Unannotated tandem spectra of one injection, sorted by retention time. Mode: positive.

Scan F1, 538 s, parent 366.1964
strong (>30%): 279.094 88.114
medium (5-30%): 201.045
weak (<5%): 203.055

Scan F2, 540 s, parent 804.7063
strong (>30%): 414.270 413.265 184.073
medium (5-30%): 88.114 745.473 493.427 575.495 601.523 573.484 621.479 102.128 521.456
weak (<5%): 301.139 703.589 787.648 547.454 302.133 599.495 621.500

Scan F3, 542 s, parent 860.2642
strong (>30%): 860.269
medium (5-30%): 563.484 800.433 843.679 561.460
weak (<5%): 184.066 573.476 575.499 589.476 541.437 597.490 565.460 674.640 523.479

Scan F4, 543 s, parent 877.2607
strong (>30%): 877.257
medium (5-30%): 59.063
weak (<5%): 817.611 841.718 842.696 184.072

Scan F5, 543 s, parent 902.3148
strong (>30%): 902.323 88.114
medium (5-30%): 575.506 629.471 867.705 605.482 843.629 885.727 337.277
weak (<5%): 843.604 842.610 697.667 817.611 631.493 184.071 719.620 275.207 599.493 576.519 605.454

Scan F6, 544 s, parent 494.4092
strong (>30%): 102.129 494.413 103.134
medium (5-30%): 88.114 104.135
weak (<5%): 103.088 411.271 60.083 238.205 104.130

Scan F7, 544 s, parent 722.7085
strong (>30%): 722.709 425.361
medium (5-30%): 369.350 59.064 463.378 449.367 575.500 561.486 423.353 607.575 505.430 521.457 547.463 477.393 435.342 646.644
weak (<5%): 623.643 533.456 451.387 705.488 437.373 437.353

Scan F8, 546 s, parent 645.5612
strong (>30%): 369.351 645.563
medium (5-30%): 367.338 460.282 277.218 459.285
weak (<5%): 161.131 463.386 261.275 133.091 149.134 243.211 259.250 203.177 98.984 189.159 147.113 628.451 273.255 135.114

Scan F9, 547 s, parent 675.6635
strong (>30%): 640.627
medium (5-30%): 360.352 675.661
weak (<5%): 658.640

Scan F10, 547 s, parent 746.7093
strong (>30%): 746.714 184.073
medium (5-30%): 473.355 711.620 523.470 102.126 88.113 369.355 605.543 563.502 523.445 686.637 728.696
weak (<5%): 310.313 688.577 369.334 369.368 88.084 501.399

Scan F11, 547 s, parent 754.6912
strong (>30%): 754.688
medium (5-30%): 88.113 523.473 551.507
weak (<5%): 509.449 495.440 737.628 695.468 88.080 577.510 369.360

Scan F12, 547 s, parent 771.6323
strong (>30%): 771.631
medium (5-30%): 689.567 709.537 59.063 184.072
weak (<5%): 686.656 686.640 352.209 754.549 343.207 325.208 753.578 711.550 711.573 706.465

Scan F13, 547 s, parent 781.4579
strong (>30%): 781.460
medium (5-30%): 88.114 550.483 722.485 680.592 549.490 746.615 680.631 184.075
weak (<5%): 578.522 576.503 598.494 521.460 407.426 407.408 715.598 696.561 681.630 746.648 743.461 146.982 89.121

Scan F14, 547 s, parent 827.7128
strong (>30%): 551.497 767.538 184.072 571.474 768.574
medium (5-30%): 577.511 682.618 243.078 742.604 313.270 407.199 538.501 59.061 177.121 351.122 185.083 219.171 468.373 742.623 241.198 398.169 299.140

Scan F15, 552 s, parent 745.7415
strong (>30%): 745.741 88.113
weak (<5%): 88.077 687.567 685.622 687.544 604.539 679.602

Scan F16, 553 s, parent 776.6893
strong (>30%): 776.687
medium (5-30%): 88.113 640.628
weak (<5%): 675.665 549.482 577.523 369.355 577.499 360.353 740.572 658.629 774.228 716.572 591.356

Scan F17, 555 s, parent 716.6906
strong (>30%): 716.693
medium (5-30%): 59.063
weak (<5%): 165.094 88.115 325.177 699.592 503.334 460.360 369.355 411.341 385.010

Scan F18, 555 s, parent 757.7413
strong (>30%): 757.741
medium (5-30%): 697.586 100.113 337.241 338.244
weak (<5%): 184.075 696.578 688.586 398.296 83.086 416.304 755.173 755.215

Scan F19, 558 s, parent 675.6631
strong (>30%): 640.627
medium (5-30%): 360.352 675.661
weak (<5%): 658.638

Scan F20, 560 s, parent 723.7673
strong (>30%): 723.770 688.631 59.064 663.453 88.114
medium (5-30%): 608.573 636.661 663.573 705.686 706.649 687.672 369.348
weak (<5%): 607.415 426.400 495.271 660.663 706.503 337.269 339.286 664.480 337.289 424.354

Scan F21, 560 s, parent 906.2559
strong (>30%): 906.255 429.088
medium (5-30%): 355.070 341.018 281.051 221.085
weak (<5%): 503.107 889.230 295.104 415.037 207.032 266.999 400.984 651.144 147.066 577.125 489.054 369.122 903.362 326.966

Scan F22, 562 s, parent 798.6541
strong (>30%): 798.656 575.504
medium (5-30%): 391.282 525.392 501.390
weak (<5%): 149.023 527.405 713.591 184.070 161.132 167.035 713.561 780.547 279.157 499.370 525.421 747.499 501.419 261.149 263.238 767.588

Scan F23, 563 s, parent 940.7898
strong (>30%): 905.752 940.789 603.531
medium (5-30%): 577.515 623.499 649.513
weak (<5%): 285.220 922.783 625.519 601.516 578.520 311.235 579.521 923.754 621.486

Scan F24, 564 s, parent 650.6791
strong (>30%): 650.675
medium (5-30%): 632.667 282.316 563.404 368.388
weak (<5%): 633.627 300.326 88.114 562.405 264.269 382.398 296.324 279.241 286.313 632.623 354.380 562.391 372.371

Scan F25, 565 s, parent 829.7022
strong (>30%): 829.696
medium (5-30%): 184.072
weak (<5%): 770.471 510.473 744.614 826.977 742.567 59.063 623.498 382.295 687.590 412.288 812.684 793.549 793.577 646.450 576.497

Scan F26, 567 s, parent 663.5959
strong (>30%): 369.353
medium (5-30%): 295.227 277.217
weak (<5%): 161.133 147.118 243.211 179.143 135.117

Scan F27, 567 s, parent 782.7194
strong (>30%): 782.721 88.113
medium (5-30%): 184.073 551.503 723.492 523.469
weak (<5%): 599.494 747.636 765.630 88.075

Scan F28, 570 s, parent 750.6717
strong (>30%): 750.669
medium (5-30%): 88.114 549.482
weak (<5%): 477.391 577.523 591.532 451.379 479.407 715.574 493.424 495.443 505.419 521.448 523.483 565.529 439.380 563.495 733.633 493.444 299.252 507.446 361.271

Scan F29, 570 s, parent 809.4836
strong (>30%): 578.526 88.113 809.491
medium (5-30%): 750.522 184.075 626.540 577.503 750.562 522.455 550.484 577.528 626.605 524.482 89.118 523.470 185.078 88.074 749.514
weak (<5%): 550.509 552.509 524.459 792.639

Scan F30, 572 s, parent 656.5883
strong (>30%): 369.352 656.587
medium (5-30%): 439.375 309.048 639.580 591.383 495.440 591.361
weak (<5%): 337.076 467.408 271.227 621.429 411.351 383.309 161.135 579.332 639.609 609.389 325.031 135.117

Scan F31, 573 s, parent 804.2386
strong (>30%): 414.272 413.267 355.066 745.462 371.099 769.650
medium (5-30%): 621.482 785.757 602.520 429.086 500.690 281.054 508.451 785.724 599.500 341.017 184.076 499.686 612.888 523.526 580.546 445.120

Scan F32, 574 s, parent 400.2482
strong (>30%): 88.114
weak (<5%): 74.097 338.973 300.161 102.130 383.206 339.969

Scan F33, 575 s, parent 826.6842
strong (>30%): 826.691 603.535
medium (5-30%): 527.409 809.676
weak (<5%): 481.419 505.425 522.530 184.074 542.497 525.393 766.554 744.616 597.468 197.077 569.458 809.634 805.631 766.576 623.513 544.521 161.135 537.485

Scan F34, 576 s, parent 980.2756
strong (>30%): 980.272
medium (5-30%): 429.088 503.107 355.070 281.052 341.018 221.085 415.036
weak (<5%): 963.248 295.103 207.033 369.123 147.066 266.999 400.985 977.145 326.965 489.054 725.163 577.126 475.002 651.145

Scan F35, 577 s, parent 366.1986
strong (>30%): 279.093 88.114
medium (5-30%): 201.046
weak (<5%): 314.915

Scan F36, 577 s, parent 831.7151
strong (>30%): 831.712
medium (5-30%): 795.646 59.063 814.654
weak (<5%): 184.074 648.516 625.492 628.539 829.005 829.055 813.789 772.508 625.512 625.537 578.534 573.484 531.391 744.543 562.486 532.453 527.411 441.289

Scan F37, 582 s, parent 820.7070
strong (>30%): 803.685 521.452 743.611
medium (5-30%): 522.455 547.458 523.449 601.514 599.510 575.492 523.468 785.668 519.444 635.383 548.467 545.457 520.441 573.487 524.463 549.484 525.463 184.076 473.335

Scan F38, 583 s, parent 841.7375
strong (>30%): 496.443 495.440 824.682
medium (5-30%): 568.441 624.504 602.520 574.490 596.472 576.504 567.439 520.441 623.500 601.514 311.237 600.507 575.499 522.460 595.471 312.241 542.427
weak (<5%): 573.482 519.443

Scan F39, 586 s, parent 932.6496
strong (>30%): 932.649 847.675
medium (5-30%): 874.693 771.647
weak (<5%): 850.708 633.528 850.678 915.743 914.821 605.538

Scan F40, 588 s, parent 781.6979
strong (>30%): 781.692
medium (5-30%): 746.627
weak (<5%): 481.421 536.469 522.466 598.484 493.423 722.469 521.457 476.335 184.071 580.534 507.440 506.427 564.512 509.460 722.491 722.539 222.047 508.422 579.535 549.491

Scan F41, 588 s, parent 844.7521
strong (>30%): 547.470 827.705 599.499 573.484
medium (5-30%): 549.483 522.459 545.451 571.463 523.459 550.489 548.475 601.514 551.492 546.458 575.498 598.492 570.462 521.456 572.474 603.531 544.446 809.690

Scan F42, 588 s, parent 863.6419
strong (>30%): 863.649 88.114
medium (5-30%): 576.505 604.535 603.530 575.502 578.517 89.117
weak (<5%): 552.502 846.725 547.471 577.515 797.662 861.021 549.486 88.079 551.500 493.426

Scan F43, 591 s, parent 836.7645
strong (>30%): 836.757
medium (5-30%): 88.114 551.500 577.518 523.468 579.535
weak (<5%): 184.074 549.488 819.722 605.541 521.451 563.452 834.018 777.604 545.456 575.498 100.112 819.648 520.427 834.094 777.555

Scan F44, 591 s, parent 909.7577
strong (>30%): 909.759
medium (5-30%): 824.675
weak (<5%): 899.705 59.064 892.719 355.063 849.672 851.699 797.688 430.091 824.736 899.735 371.106 341.019 613.510 600.509 281.050 578.513 577.515 356.075

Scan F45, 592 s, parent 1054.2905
strong (>30%): 1054.291
medium (5-30%): 355.069 429.088 503.107 281.051 221.084 1037.267 341.017 577.125
weak (<5%): 415.036 295.103 369.122 207.033 266.999 147.066 1050.911 489.053 400.984 799.180 326.966 1021.236

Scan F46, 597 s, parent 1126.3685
strong (>30%): 1126.372
medium (5-30%): 88.114
weak (<5%): 925.701 89.116 850.707 219.179 281.053 901.722

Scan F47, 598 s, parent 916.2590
strong (>30%): 604.539 916.258 603.532
medium (5-30%): 355.068 371.100 898.755 88.113 445.121 429.088 602.518 281.053 372.098 356.069 341.017 616.501 430.092
weak (<5%): 373.100 447.117 266.998 342.020 605.558 207.034

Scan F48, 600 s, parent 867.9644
strong (>30%): 88.113 594.510 578.525 89.118 579.523
medium (5-30%): 576.498 564.805 116.145 849.832 580.524 580.543 579.503 577.506 565.488 563.798 552.511 523.459 850.752 611.600 548.462 552.492 117.153

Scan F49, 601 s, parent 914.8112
strong (>30%): 914.798 603.533
medium (5-30%): 897.746 88.113
weak (<5%): 605.549 601.517 615.495 577.516 599.500 879.749

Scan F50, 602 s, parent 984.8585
strong (>30%): 984.854 902.728
medium (5-30%): 899.706 926.735
weak (<5%): 102.130 601.520 88.115 899.731 575.505 132.076

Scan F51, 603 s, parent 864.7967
strong (>30%): 864.793
medium (5-30%): 88.114 577.517
weak (<5%): 605.544 551.503 549.490 575.504 591.490 584.470 847.721

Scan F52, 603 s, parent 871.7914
strong (>30%): 576.505 854.729 598.490 574.490 575.502 597.487 573.486
medium (5-30%): 600.505 572.474 578.521 836.719 550.490 599.502 261.222 571.471 602.521 313.274 577.517 549.486 337.274 243.211
weak (<5%): 262.226

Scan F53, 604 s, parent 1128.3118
strong (>30%): 1128.310
medium (5-30%): 429.089 355.070 503.108 281.052 1111.285 221.085 341.019
weak (<5%): 295.104 577.124 369.123 415.038 207.033 651.144 267.000 147.066 1095.254 489.057 1124.700 400.986 873.199 326.966

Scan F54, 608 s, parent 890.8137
strong (>30%): 890.809
medium (5-30%): 88.114 577.517
weak (<5%): 579.532 873.743 603.530 575.502 605.544 617.510

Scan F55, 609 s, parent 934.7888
strong (>30%): 934.781
medium (5-30%): 589.516 916.845 852.708
weak (<5%): 917.755 637.515 587.499 612.608 649.514 647.500 613.519 264.268 635.497 575.503 606.616 102.129 615.538 311.236 601.512 630.608 899.736 639.530

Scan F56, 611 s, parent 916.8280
strong (>30%): 916.825
medium (5-30%): 88.113 605.549
weak (<5%): 603.534 899.766 617.507 601.518 856.743

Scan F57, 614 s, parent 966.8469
strong (>30%): 966.839
medium (5-30%): 88.114
weak (<5%): 949.768 949.798 601.519 948.865 599.486 627.560 100.109

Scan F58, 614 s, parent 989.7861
strong (>30%): 904.743
medium (5-30%): 929.732 355.071 371.096
weak (<5%): 904.695 429.092 341.019 972.662 281.046 445.127 877.737 972.752 902.851 624.495

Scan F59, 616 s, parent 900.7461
strong (>30%): 601.512 883.764 603.526 602.522 600.507 605.541 604.538
medium (5-30%): 599.500 627.526 626.522 577.511 576.506 865.754 578.521 598.490 579.525 575.502
weak (<5%): 625.518 882.758 897.917 339.289 340.293

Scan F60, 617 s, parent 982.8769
strong (>30%): 982.873
medium (5-30%): 102.129
weak (<5%): 100.113 965.717

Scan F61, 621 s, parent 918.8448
strong (>30%): 918.842 88.114 613.891
medium (5-30%): 614.892
weak (<5%): 612.885 605.553

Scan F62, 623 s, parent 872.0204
strong (>30%): 784.575 576.503 601.524 854.732 574.500 853.716 598.495 854.850
medium (5-30%): 597.475 589.484 575.503 184.078 600.502 264.257 614.621 577.497 574.533
weak (<5%): 265.261

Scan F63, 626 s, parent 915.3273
strong (>30%): 915.331 611.878 610.872
medium (5-30%): 612.884 613.890
weak (<5%): 609.866 614.892 896.863

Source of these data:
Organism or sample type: Rattus norvegicus
Study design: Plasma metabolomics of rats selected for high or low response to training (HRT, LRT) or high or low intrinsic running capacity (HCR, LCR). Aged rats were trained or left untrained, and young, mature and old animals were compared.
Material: plasma
Method: RP LC-QTOF
Project: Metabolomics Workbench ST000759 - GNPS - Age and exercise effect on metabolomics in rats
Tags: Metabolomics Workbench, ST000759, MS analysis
